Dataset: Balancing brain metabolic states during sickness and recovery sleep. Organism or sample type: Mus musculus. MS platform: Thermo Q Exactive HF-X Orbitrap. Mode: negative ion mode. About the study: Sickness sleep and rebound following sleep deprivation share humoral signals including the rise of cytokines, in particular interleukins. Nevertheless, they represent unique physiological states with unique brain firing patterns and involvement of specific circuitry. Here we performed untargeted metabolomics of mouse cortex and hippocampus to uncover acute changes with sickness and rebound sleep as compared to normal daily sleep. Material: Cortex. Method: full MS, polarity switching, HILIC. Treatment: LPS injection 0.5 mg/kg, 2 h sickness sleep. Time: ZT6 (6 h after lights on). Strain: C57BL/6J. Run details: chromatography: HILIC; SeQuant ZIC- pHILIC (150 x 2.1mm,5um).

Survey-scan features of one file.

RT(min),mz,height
3.11,187.041,1.1e6
3.11,429.190,3.0e5
3.13,166.017,4.4e6
3.13,128.035,3.7e6
3.13,129.092,2.8e6
3.13,146.082,4.0e5
3.15,107.036,2.8e6
3.15,129.019,2.4e6
3.15,89.018,2.1e6
3.15,91.028,2.1e6
3.15,89.031,2.0e6
3.15,132.056,1.6e6
3.15,163.062,1.3e6
3.15,121.052,1.2e6
3.15,124.051,1.0e6
3.15,134.036,1.0e6
3.15,148.051,1.0e6
3.15,145.052,9.4e5
3.15,136.051,9.2e5
3.15,122.036,6.7e5
3.15,107.044,5.8e5
3.15,147.067,5.4e5
3.15,175.062,5.3e5
3.15,130.041,5.3e5
3.15,162.067,4.4e5
3.15,118.041,4.3e5
3.15,89.040,4.1e5
3.15,189.078,4.0e5
3.15,149.046,3.9e5
3.15,161.047,3.6e5
3.15,172.957,2.9e5
3.15,309.112,2.9e5
3.15,68.014,2.9e5
3.20,93.001,1.0e6
3.20,91.030,6.8e5
3.20,94.990,3.6e5
3.20,166.051,2.8e5
3.24,143.107,3.5e6
3.24,138.019,3.4e6
3.24,103.040,1.6e6
3.26,128.035,3.7e6
3.28,353.145,7.0e5
3.30,73.029,3.1e6
3.30,107.036,1.4e6
3.30,163.062,7.2e5
3.30,75.045,4.0e5
3.30,159.066,2.8e5
3.35,89.017,2.3e6
3.35,87.009,1.6e6
3.39,138.019,3.4e6
3.39,236.004,5.3e5
3.45,88.780,8.7e5
3.47,273.076,5.1e5
3.47,156.963,3.2e5
3.52,87.009,3.4e6
3.54,186.045,3.8e6
3.54,145.051,7.0e5
3.56,89.009,2.5e6
3.56,71.014,1.2e6
3.56,179.056,7.9e5
3.58,92.032,4.3e5
3.60,128.035,4.1e6
3.60,87.009,3.3e6
3.60,89.269,1.2e6
3.60,88.780,1.2e6
3.60,160.061,5.8e5
3.60,289.037,3.8e5
3.62,377.040,7.5e5
3.62,270.975,3.9e5
3.62,281.114,3.1e5
3.63,181.050,2.4e6
3.65,129.019,2.5e6
3.65,89.039,1.4e6
3.67,121.029,4.5e6
3.67,89.018,4.1e6
3.67,134.047,3.8e6
3.67,73.029,2.9e6
3.67,178.017,7.4e5
3.67,107.060,2.8e5
3.69,89.031,4.1e6
3.69,198.954,3.9e5
3.69,223.118,3.4e5
3.71,89.031,2.0e6
3.71,182.053,3.0e5
3.71,258.920,2.8e5
3.75,129.019,3.1e6
3.75,89.031,2.1e6
3.77,191.019,3.0e6
3.77,181.050,2.6e6
3.77,372.970,3.2e5
3.78,128.035,4.0e6
3.78,73.029,2.8e6
3.78,174.040,2.5e6
3.80,186.045,1.6e6
3.80,120.056,3.4e5
3.80,172.957,3.3e5
3.82,106.041,3.9e6
3.82,103.040,1.6e6
3.82,109.040,1.1e6
3.82,91.030,4.3e5
